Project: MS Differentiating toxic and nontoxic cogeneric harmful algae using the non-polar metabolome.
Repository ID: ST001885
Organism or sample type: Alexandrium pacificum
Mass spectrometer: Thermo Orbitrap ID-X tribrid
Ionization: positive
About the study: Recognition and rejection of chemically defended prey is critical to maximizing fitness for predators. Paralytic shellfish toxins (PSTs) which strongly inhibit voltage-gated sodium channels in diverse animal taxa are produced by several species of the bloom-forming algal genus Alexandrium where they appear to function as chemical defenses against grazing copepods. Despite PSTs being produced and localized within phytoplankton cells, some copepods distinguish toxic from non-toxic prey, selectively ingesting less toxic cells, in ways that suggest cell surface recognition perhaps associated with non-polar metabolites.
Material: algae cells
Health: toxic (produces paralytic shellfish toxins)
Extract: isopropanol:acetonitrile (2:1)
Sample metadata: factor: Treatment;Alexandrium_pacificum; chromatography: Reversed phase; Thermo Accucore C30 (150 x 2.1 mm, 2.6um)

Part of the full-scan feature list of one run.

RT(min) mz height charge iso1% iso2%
8.13 1597.428 8.2e5 1 130 60
8.14 1477.317 3.7e6 1 88 57
8.14 1451.302 3.4e6 1 100 49
8.14 854.760 3.0e6 1 59 -
8.14 1482.273 1.7e6 1 102 51
8.14 981.868 1.4e6 - - -
8.14 944.770 1.1e6 1 66 -
8.14 918.840 7.5e5 - - -
8.15 825.694 2.4e6 1 62 -
8.15 1624.447 9.9e5 - - -
8.15 1584.319 7.3e5 1 110 56
8.15 1682.414 6.2e5 - - -
8.15 924.802 5.3e5 - - -
8.16 1529.348 2.6e6 1 99 55
8.16 1579.364 2.2e6 1 90 46
8.16 741.654 1.2e6 1 40 -
8.16 1534.304 1.0e6 1 73 51
8.16 1068.895 9.8e5 1 49 22
8.16 1024.833 9.0e5 1 64 -
8.16 1699.475 7.3e5 - - -
8.16 1082.911 6.0e5 1 72 -
8.16 1003.772 5.3e5 1 64 -
8.17 756.690 4.1e6 1 48 10
8.17 727.638 3.3e6 1 48 13
8.17 967.852 1.8e6 - - -
8.17 726.643 1.7e6 1 24 95
8.17 742.674 1.7e6 1 46 -
8.17 1553.348 1.6e6 1 105 62
8.17 980.864 1.6e6 - - -
8.17 1090.904 1.4e6 1 66 22
8.17 1132.927 8.4e5 1 99 -
8.17 173.449 8.0e5 - - -
8.17 1582.372 5.1e5 - - -
8.18 1508.288 2.6e6 1 95 -
8.18 1190.932 2.3e6 - - -
8.18 1215.936 1.7e6 - - -
8.18 1118.911 1.5e6 1 75 39
8.18 1053.788 1.5e6 1 52 -
8.18 1391.183 1.1e6 - - -
8.18 1192.939 1.1e6 - - -
8.18 932.807 7.9e5 1 49 -
8.18 1661.500 7.7e5 1 105 69
8.18 1065.889 7.5e5 - - -
8.18 849.774 7.2e5 - - -
8.18 721.557 6.7e5 1 44 -
8.18 1731.426 6.4e5 1 82 -
8.18 1558.303 6.0e5 1 84 -
8.19 982.822 2.1e6 1 85 -
8.19 907.794 1.3e6 - - -
8.19 894.812 9.2e5 1 62 -
8.19 848.770 7.9e5 - - -
8.19 884.770 5.8e5 1 49 -
8.20 1114.901 1.4e6 1 73 -
8.20 1203.914 9.9e5 1 63 -
8.22 1191.935 2.2e6 - - -
8.22 1214.932 1.7e6 - - -
8.22 1794.485 1.5e6 1 155 -
8.22 1556.367 1.0e6 1 57 -
8.22 1560.319 7.7e5 1 76 48
8.22 802.729 5.9e5 1 51 -
8.23 898.787 2.8e6 1 68 -
8.23 958.822 2.3e6 1 89 26
8.23 1088.885 1.7e6 1 75 -
8.23 920.828 8.1e5 1 55 -
8.23 1168.939 6.6e5 - - -
8.24 954.791 4.0e6 1 66 25
8.24 972.801 3.6e6 1 67 -
8.24 904.776 9.6e5 1 63 -
8.25 900.802 2.2e6 1 76 -
8.25 928.833 1.3e6 - - -
8.25 864.802 1.0e6 - - -
8.25 914.818 7.8e5 - - -
8.25 878.817 7.6e5 - - -
8.26 1728.506 3.3e6 1 62 20
8.26 1018.880 2.6e6 1 76 25
8.26 1166.932 1.5e6 - - -
8.26 1782.476 1.0e6 1 106 81
8.26 1649.460 7.6e5 1 142 76
8.26 1701.490 4.4e6 1 133 70
8.26 1675.475 3.4e6 1 110 75
8.26 926.853 1.3e6 1 68 -
8.26 1700.479 1.2e6 - - -
8.26 1833.496 1.1e6 - - -
8.26 946.786 7.7e5 - - -
8.26 1853.553 7.2e5 1 161 -
8.26 888.802 6.6e5 - - -
8.26 1699.476 6.6e5 - - -
8.26 1241.951 6.4e5 - - -
8.26 910.786 6.3e5 1 66 -
8.26 1680.431 5.6e5 1 117 83
8.26 1733.462 5.3e5 1 67 -
8.27 1827.538 4.3e6 1 123 86
8.27 1032.895 1.8e6 1 70 -
8.27 808.739 1.6e6 1 68 -
8.27 902.817 1.1e6 1 70 -
8.27 951.810 1.0e6 - - -
8.27 940.869 8.9e5 - - -
8.27 1808.484 8.7e5 1 76 -
8.27 929.836 7.8e5 - - -
8.27 551.503 7.1e5 1 57 -
8.27 1706.446 6.8e5 1 152 67
8.27 963.812 6.7e5 - - -
8.27 964.833 6.4e5 1 62 -
8.27 879.821 5.9e5 - - -
8.27 1685.496 5.3e5 1 97 -
8.28 978.849 1.5e6 1 80 -
8.28 1756.462 1.2e6 1 140 109
8.28 573.488 1.0e6 1 28 -
8.28 577.519 8.8e5 1 38 -
8.28 1761.527 7.4e5 1 85 -
8.28 882.791 6.6e5 - - -
8.28 938.817 6.4e5 - - -
8.29 1775.506 3.5e6 1 155 -
8.29 173.449 1.1e6 - - -
8.29 1735.516 9.2e5 1 97 -
8.29 1832.494 6.4e5 - - -
8.29 930.751 5.9e5 - - -
8.30 1216.948 3.3e6 1 99 49
8.30 782.724 1.2e6 1 50 -
8.30 1806.478 9.2e5 1 159 -
8.30 1834.499 7.9e5 1 76 -
8.30 941.872 6.8e5 - - -
8.30 944.718 5.1e5 - - -
8.31 1152.895 3.0e6 1 94 35
8.31 1167.935 1.5e6 - - -
8.31 1730.446 1.2e6 1 102 57
8.31 969.858 1.2e6 - - -
8.31 1780.462 8.9e5 1 98 -
8.31 940.833 8.6e5 - - -
8.31 880.775 7.1e5 - - -
8.31 918.704 5.3e5 - - -
8.31 943.715 5.2e5 - - -
8.32 1008.838 1.5e6 1 64 24
8.32 1050.848 1.4e6 1 74 -
8.32 992.901 5.7e5 1 85 -
8.32 361.222 5.5e5 - - -
8.34 978.885 1.1e6 1 62 25
8.34 792.781 1.0e6 1 53 -
8.34 893.902 7.0e5 1 49 -
8.34 1221.903 6.5e5 1 88 -
8.36 1192.948 2.1e6 1 82 44
8.36 1869.504 1.5e6 1 119 -
8.36 834.755 1.1e6 1 76 -
8.36 828.744 7.0e5 1 57 -
8.36 1197.903 7.0e5 1 84 43
8.36 913.762 6.3e5 1 58 20
8.36 1044.896 5.9e5 1 71 28
8.37 953.757 2.3e6 1 67 18
8.37 979.773 8.5e5 1 71 -
8.37 1868.504 7.9e5 - - -
8.37 1068.896 5.2e5 1 79 -
8.37 1003.773 9.1e5 1 84 29
8.38 1242.964 1.8e6 1 87 37
8.38 1142.932 1.1e6 - - -
8.39 972.802 5.2e5 1 78 -
8.40 413.266 1.0e6 1 23 -
8.40 1034.854 6.7e5 1 61 25
8.41 929.757 2.2e6 1 62 24
8.41 903.742 1.3e6 1 55 20
8.41 1126.880 1.2e6 1 84 43
8.41 1005.788 6.3e5 1 73 -
8.41 952.833 5.9e5 1 70 -
8.42 877.726 2.9e6 1 55 19
8.42 942.849 2.8e6 1 54 -
8.42 956.864 1.8e6 1 64 -
8.42 994.880 1.8e6 1 76 24
8.42 1008.896 1.2e6 1 63 28
8.42 968.864 1.1e6 1 79 26
8.42 884.798 8.0e5 - - -
8.42 982.880 7.8e5 1 87 24
8.42 1145.872 5.9e5 1 64 -
8.44 880.797 1.7e6 1 64 -
8.46 820.813 6.7e5 1 49 -
8.46 1677.491 5.4e5 1 129 -
8.47 932.864 4.4e6 1 79 27
8.47 878.817 2.0e6 1 69 -
8.47 860.770 1.6e6 1 62 -
8.47 920.855 1.6e6 1 24 -
8.47 1658.447 1.5e6 1 112 75
8.47 804.745 1.2e6 1 59 18
8.47 1219.967 9.8e5 1 54 -
8.47 877.805 8.5e5 - - -
8.47 750.734 8.2e5 1 60 -
8.47 1580.187 6.2e5 1 101 57
8.47 1213.032 5.7e5 1 96 -
8.47 863.781 5.4e5 1 64 -
8.48 910.786 1.5e6 1 69 21
8.48 523.472 1.5e6 1 43 -
8.48 549.488 1.1e6 - - -
8.48 173.448 7.7e5 - - -
8.48 577.519 7.2e5 1 59 -
8.48 550.491 6.8e5 - - -
8.48 895.697 6.7e5 1 78 34
8.48 865.805 5.8e5 - - -
8.48 1632.431 3.3e6 1 124 68
8.48 1140.917 1.8e6 - - -
8.48 1942.522 1.0e6 1 134 -
8.48 828.744 7.9e5 1 55 -
8.49 801.695 3.4e6 1 43 18
8.49 850.786 3.1e6 - - -
8.49 1606.416 2.2e6 1 104 76
8.49 1024.833 2.1e6 1 90 29
8.49 1090.901 1.5e6 1 84 -
8.49 1575.445 1.1e6 1 121 57
8.49 852.793 7.8e5 1 51 -
8.49 173.449 7.8e5 - - -
8.50 1218.964 1.3e6 - - -
8.50 864.802 1.0e6 - - -
8.50 1269.983 8.6e5 - - -
8.50 1281.962 7.5e5 1 48 -
8.50 551.503 6.1e5 - - -
8.50 1682.517 6.1e5 - - -
8.50 1280.958 5.7e5 - - -
8.51 916.797 3.0e6 1 55 19
8.51 858.791 1.8e6 1 65 23
8.51 1679.506 1.6e6 1 130 75
8.51 1141.920 1.6e6 - - -
8.52 882.791 4.6e6 1 52 -
8.52 978.885 9.7e5 1 58 37
8.52 952.869 7.3e5 1 73 -
8.53 958.880 4.4e6 1 72 25
8.53 1036.869 2.0e6 1 77 29
8.53 1094.923 7.4e5 - - -
8.53 1684.462 6.4e5 1 165 66
8.53 1119.935 6.3e5 - - -
8.53 1118.932 5.3e5 - - -
8.54 902.817 1.8e6 1 76 24
8.54 881.748 1.2e6 - - -
8.54 1705.523 1.0e6 1 124 91
8.54 1731.537 6.7e5 1 107 72
8.55 851.780 2.1e6 - - -
8.55 1710.478 5.5e5 1 137 71
8.56 886.786 5.4e5 1 70 -
8.57 1092.917 2.5e6 1 76 -
8.57 1268.979 9.0e5 - - -
8.57 968.864 8.4e5 1 69 20
8.57 877.805 6.0e5 - - -
8.58 1116.917 2.4e6 1 83 31
8.58 903.741 9.4e5 1 60 18
8.58 982.880 6.3e5 - - -
8.58 1244.979 6.1e5 1 107 52
8.59 1147.888 1.2e6 1 82 27
8.59 728.659 8.9e5 1 56 9
8.59 1097.872 8.2e5 1 75 35
8.59 493.408 7.5e5 - - -
8.59 1162.995 5.4e5 - - -
8.59 1171.966 5.3e5 - - -
8.60 1121.872 8.1e5 1 71 -
8.60 1159.866 6.8e5 1 87 51
8.61 1142.932 3.8e6 1 80 26
8.61 1133.851 7.5e5 1 82 33
8.62 830.760 2.8e6 1 57 18
8.62 905.757 5.6e5 1 71 27
8.63 976.832 1.6e6 1 66 -
8.63 1145.950 5.1e5 - - -
8.64 862.786 9.9e5 1 59 -
8.65 915.778 1.2e6 1 74 22
8.65 970.880 6.5e5 1 61 18
8.66 954.885 2.7e6 1 71 24
8.66 955.772 1.6e6 1 61 24
8.66 980.900 1.6e6 1 72 30
8.66 889.762 1.5e6 1 54 27
8.66 1078.895 1.2e6 1 89 37
8.66 994.916 1.2e6 1 70 25
8.66 953.826 1.2e6 1 41 -
8.66 906.849 5.8e5 1 73 -
8.67 968.901 1.5e6 1 79 22
8.67 1034.911 1.0e6 1 89 26
8.67 1120.939 9.4e5 - - -
8.67 1000.833 7.6e5 - - -
8.67 1731.538 6.0e5 1 128 68
8.67 930.848 6.0e5 1 65 -
8.68 1020.895 1.5e6 1 61 27
8.68 800.749 5.4e5 1 56 -
8.69 836.771 3.0e6 1 56 16
8.69 1781.554 1.2e6 1 152 94
8.69 1040.885 7.4e5 1 88 -
8.69 1044.896 5.6e5 1 46 -
8.69 1786.509 5.1e5 1 129 93
8.70 952.834 1.1e6 1 95 41
8.70 1831.569 7.6e5 1 133 -
8.71 898.786 3.9e6 1 64 -
8.71 810.755 7.5e5 1 66 -
8.71 945.731 5.3e5 1 62 46
8.72 754.729 1.1e6 1 53 19
8.72 820.812 6.2e5 1 46 -
8.74 1007.804 1.9e6 1 65 27
8.74 1072.927 1.3e6 1 87 29
8.74 1086.942 1.1e6 1 77 25
8.75 1118.932 3.7e6 1 81 -
8.75 981.788 1.6e6 1 74 29
8.75 808.776 1.1e6 1 51 19
8.75 1123.888 1.0e6 1 86 27
8.75 861.731 6.3e5 1 58 22
8.76 856.775 3.8e6 1 61 18
8.76 1046.911 1.3e6 1 79 25
8.76 1060.927 1.1e6 1 72 29
8.76 1189.011 6.1e5 1 86 -
8.77 413.266 1.3e6 - - -
8.77 1173.903 9.4e5 - - -
8.77 806.760 7.3e5 1 47 -
8.77 1070.932 6.2e5 1 83 19
8.78 1026.849 1.4e6 1 79 -
8.79 1042.901 1.3e6 1 79 18
8.80 1144.948 3.0e6 1 83 32
8.80 369.352 2.9e6 1 26 5
8.80 1416.159 1.3e6 1 105 59
8.80 719.574 1.1e6 1 57 16
8.80 860.807 7.3e5 1 61 18
8.80 1220.979 5.5e5 - - -
8.80 1196.975 5.5e5 - - -
8.80 780.744 5.1e5 1 51 -
8.81 1168.948 4.1e6 1 94 -
8.82 1000.833 2.8e6 1 70 -
8.82 1149.903 8.5e5 1 74 28
8.82 1174.907 7.4e5 - - -
8.83 926.817 3.2e6 1 61 19
8.83 970.880 7.4e5 1 77 -
8.83 984.896 5.4e5 1 74 -
8.84 905.757 7.0e5 1 57 -
8.84 1573.387 5.1e5 1 82 61
8.86 904.833 1.9e6 1 66 17
8.86 1735.569 1.8e6 1 109 69
8.86 1195.967 1.4e6 - - -
8.86 903.812 8.9e5 1 43 23
8.86 908.807 8.7e5 1 40 -
8.86 1547.371 5.1e5 1 71 71
8.87 966.885 1.1e6 1 64 25
8.87 848.844 8.3e5 1 51 -
8.87 932.864 7.4e5 1 93 -
8.88 1709.554 4.5e6 1 128 76
8.88 952.869 1.6e6 1 76 26
8.88 1714.509 1.6e6 1 117 72
8.88 887.746 1.5e6 1 58 26
8.88 1715.544 1.1e6 1 105 66
8.88 577.519 1.1e6 1 39 -
8.88 778.765 1.1e6 1 55 21
8.88 892.833 7.3e5 1 68 -
8.89 1688.494 2.5e6 1 100 59
8.89 879.821 1.4e6 1 48 -
8.89 173.448 7.3e5 - - -
8.89 923.729 6.3e5 1 65 -
8.89 1720.499 5.9e5 1 68 -
8.89 1662.478 5.8e5 1 101 84
8.90 908.864 3.1e6 1 70 23
8.90 1657.522 1.7e6 1 128 81
8.90 906.849 1.6e6 1 71 -
8.90 902.854 7.6e5 1 68 -
8.90 871.716 6.5e5 1 54 -
8.90 1294.880 5.9e5 - - -
8.90 838.734 5.3e5 - - -
8.90 916.869 5.2e5 1 85 -
8.90 1769.590 5.2e5 1 121 74
8.91 1121.951 4.5e6 1 33 13
8.91 1194.964 1.8e6 - - -
8.92 829.726 2.5e6 1 52 18
8.92 962.854 1.6e6 1 65 20
8.92 551.503 8.1e5 1 46 -
8.93 902.817 2.7e6 1 54 -
8.93 1006.916 1.7e6 1 77 25
8.93 1068.917 1.3e6 - - -
8.93 1020.932 1.1e6 1 69 27
8.93 1096.948 1.0e6 1 78 31
8.93 956.900 9.0e5 1 85 25
8.93 911.826 8.9e5 1 37 28
8.93 970.916 7.4e5 1 67 29
8.94 1311.172 1.9e6 1 84 39
8.94 1026.849 1.4e6 1 74 27
8.94 941.793 1.2e6 1 73 27
8.94 891.778 6.7e5 1 51 -
8.94 1002.849 2.6e6 1 66 25
8.94 664.603 1.4e6 1 38 -
8.96 1125.903 1.5e6 1 84 37
8.96 978.864 1.2e6 1 74 23
8.96 1173.974 8.3e5 - - -
8.96 1069.920 8.2e5 - - -
8.96 1191.026 7.7e5 1 81 40
8.96 830.796 7.2e5 1 47 12
8.96 1205.042 5.6e5 1 87 32
8.97 926.817 3.9e6 1 61 21
8.98 1241.042 9.0e5 1 96 37
8.99 1175.919 2.2e6 1 81 35
8.99 1255.057 6.5e5 1 97 37
8.99 931.773 5.8e5 1 68 -
9.00 804.781 2.4e6 1 55 17
9.00 874.859 1.5e6 1 64 21
9.00 1020.917 5.4e5 1 64 22
9.01 888.874 1.0e6 1 67 23
9.01 809.736 8.0e5 1 48 13
9.01 878.796 7.9e5 1 58 22
9.01 1099.888 5.5e5 - - -
9.03 1156.927 2.5e6 1 89 38
9.03 742.650 9.7e5 1 54 15
9.05 1151.919 1.1e6 1 68 29
9.05 1267.057 5.8e5 1 91 -
9.06 884.807 1.2e6 1 62 20
9.06 1146.964 3.3e6 1 73 -
9.06 1094.932 1.6e6 1 75 -
9.06 938.854 5.7e5 1 64 10
9.07 983.804 1.5e6 1 65 24
